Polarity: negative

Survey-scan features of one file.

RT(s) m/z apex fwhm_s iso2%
19 890.642 3.1e4 8 44
20 826.681 2.5e4 7 20
20 906.638 2.1e4 8 29
20 798.649 2.1e4 7 -
20 878.607 1.8e4 7 -
23 287.078 2.1e4 6 -
24 347.041 2.1e5 5 -
24 117.019 1.0e5 5 -
24 156.030 9.3e4 8 -
24 353.005 1.5e4 5 -
26 128.035 2.0e5 7 -
26 132.030 1.8e5 7 -
26 171.006 1.4e5 5 -
26 88.040 1.3e5 8 -
26 173.009 9.4e4 7 -
26 214.049 8.6e4 5 -
26 96.969 8.4e4 8 -
26 135.030 6.3e4 8 -
26 78.959 5.8e4 7 -
26 161.045 4.9e4 7 -
26 272.089 4.1e4 10 -
26 129.019 2.8e4 15 -
26 205.035 2.4e4 13 -
26 304.062 1.8e4 11 -
28 242.079 2.2e5 7 -
28 102.056 1.2e5 7 -
28 243.064 7.6e4 10 -
28 266.005 5.3e4 5 -
28 104.035 4.4e4 5 -
28 168.028 4.0e4 5 -
28 344.033 3.8e4 7 -
28 200.055 3.7e4 8 -
28 132.946 3.3e4 5 -
28 118.051 2.9e4 9 -
28 294.001 2.6e4 5 -
28 294.069 2.6e4 5 -
28 316.117 2.3e4 8 -
28 448.008 1.9e4 5 -
28 428.060 1.6e4 7 -
28 101.024 1.3e4 15 -
29 500.979 1.9e5 5 -
29 228.040 1.7e5 5 -
29 436.948 1.7e5 5 -
29 141.037 1.6e5 5 -
29 254.968 1.5e5 5 -
29 221.985 1.5e5 7 -
29 338.970 1.3e5 5 -
29 112.051 1.2e5 23 -
29 141.050 1.1e5 5 -
29 141.092 1.1e5 5 -
29 420.974 1.1e5 5 -
29 243.039 8.6e4 7 -
29 141.066 8.1e4 7 -
29 387.027 6.8e4 5 -
29 314.906 4.3e4 7 -
29 228.066 2.9e4 5 -
29 410.906 2.8e4 5 -
29 365.051 2.8e4 7 -
29 381.990 2.1e4 5 -
29 298.932 1.9e4 7 -
31 157.012 1.3e5 7 -
31 157.026 9.3e4 7 -
31 392.938 6.1e4 5 -
31 294.961 4.4e4 5 -
31 408.912 3.4e4 5 -
31 330.880 3.4e4 7 -
31 376.964 3.3e4 5 -
31 310.935 3.0e4 5 -
31 308.976 2.9e4 5 -
31 324.951 2.4e4 5 -
31 278.987 2.2e4 5 -
31 373.923 2.1e4 5 -
31 222.015 1.3e4 8 -
31 196.985 1.3e4 5 -
33 326.111 1.7e5 8 -
33 266.090 9.0e4 10 -
33 164.071 4.5e4 5 -
33 140.011 3.7e4 14 -
33 145.098 3.4e4 10 -
33 194.947 3.0e4 10 -
33 178.973 2.0e4 10 -
33 113.023 1.2e4 18 -
33 159.113 1.1e4 8 -
34 239.116 5.0e4 13 -
34 142.998 3.8e4 9 -
34 225.099 2.9e4 9 65
34 168.043 1.8e4 16 -
34 99.007 1.5e4 15 -
34 233.030 1.5e4 12 -
34 364.108 1.2e4 5 -
36 173.009 6.1e4 15 -
36 432.182 1.8e4 6 -
36 154.062 1.4e4 23 -
37 474.192 1.1e4 7 -
40 121.029 1.5e4 6 -
49 242.176 1.5e4 5 -
54 289.166 4.4e4 5 -
65 165.979 1.6e4 7 -
97 293.176 4.2e4 6 -
97 351.218 3.9e4 6 -
97 197.061 2.4e4 4 -
97 236.105 1.5e4 6 -
97 375.218 1.3e4 6 -
97 353.233 1.3e4 6 -
97 295.155 1.2e4 6 -
97 306.077 1.2e4 8 -
100 118.904 2.8e4 7 -
100 116.907 2.7e4 7 -
109 217.003 1.9e4 346 -
120 179.014 2.9e4 219 -
130 232.975 2.3e4 117 -
149 201.025 1.4e4 82 -
151 143.915 1.4e4 25 6
170 221.025 1.1e4 344 -
179 326.031 1.0e4 229 -
190 248.973 3.5e4 374 -
234 315.042 1.2e5 283 -
245 335.223 1.1e4 20 -
251 119.035 1.1e4 463 -
252 299.180 7.5e4 7 6
252 316.045 1.4e4 288 -
262 312.854 1.8e4 20 -
281 758.049 2.9e4 9 24
281 855.036 1.9e4 9 34
282 755.074 2.4e4 9 28
282 827.005 1.6e4 9 36
285 317.213 1.2e4 7 -
291 319.228 5.7e4 7 -
293 318.905 1.3e4 26 55
295 316.908 1.1e4 24 -
296 428.875 2.6e4 23 74
296 426.878 1.3e4 24 -
296 280.931 1.0e4 24 99
304 199.170 1.3e4 9 -
306 265.148 2.5e4 12 9
312 297.153 5.3e4 16 7
312 297.244 2.1e4 13 -
315 295.808 1.8e4 201 -
315 415.214 1.7e4 6 -
324 319.228 1.4e4 8 -
324 654.421 1.2e4 8 -
329 321.174 2.1e4 12 17
329 309.174 1.6e4 9 -
335 411.094 1.3e4 11 15
335 396.147 1.1e4 11 12
336 353.201 1.6e4 9 10
341 397.227 1.2e4 8 -
343 590.252 2.3e4 10 -
343 899.412 1.1e4 8 -
344 643.291 1.3e5 7 12
344 668.195 3.9e4 7 13
344 481.238 2.2e4 7 -
346 719.216 4.5e4 7 16
346 369.302 2.1e4 10 -
346 421.228 1.2e4 8 -
346 544.269 1.1e4 8 -
349 481.203 4.6e4 7 -
349 271.228 1.8e4 14 -
349 578.291 1.7e4 7 -
349 972.374 1.3e4 8 -
349 1060.471 1.1e4 8 28
351 555.275 2.2e4 8 18
353 531.274 2.6e4 8 10
353 971.434 1.6e4 10 23
353 485.213 1.2e4 12 -
354 299.202 3.9e4 8 -
354 312.853 3.4e4 83 -
354 434.237 1.5e4 8 -
356 410.238 1.6e5 7 8
356 293.179 3.1e4 9 -
356 433.216 1.4e4 7 -
358 501.666 2.1e4 15 -
358 1004.342 1.5e4 15 23
361 769.380 1.3e4 9 16
361 621.306 1.1e4 16 -
361 923.449 1.1e4 9 53
363 227.202 9.9e4 7 -
363 343.995 3.9e4 108 -
363 680.344 2.6e4 9 12
363 257.228 2.0e4 7 -
363 514.674 2.0e4 16 -
363 1030.357 1.4e4 16 29
367 342.265 1.6e4 7 -
368 277.218 2.2e4 10 -
368 720.375 1.8e4 10 -
368 572.339 1.7e4 9 -
370 552.311 6.8e4 10 7
372 626.348 1.2e5 12 9
372 671.216 4.6e4 9 14
372 450.264 1.1e4 15 -
373 522.285 1.1e5 8 -
373 544.308 1.0e5 8 -
373 362.238 9.6e4 7 7
373 602.348 9.2e4 8 10
373 528.311 4.8e4 8 -
373 713.354 3.1e4 8 -
373 337.206 1.9e4 7 -
373 496.269 1.6e4 7 -
373 924.375 1.1e4 8 -
373 701.354 1.1e4 8 -
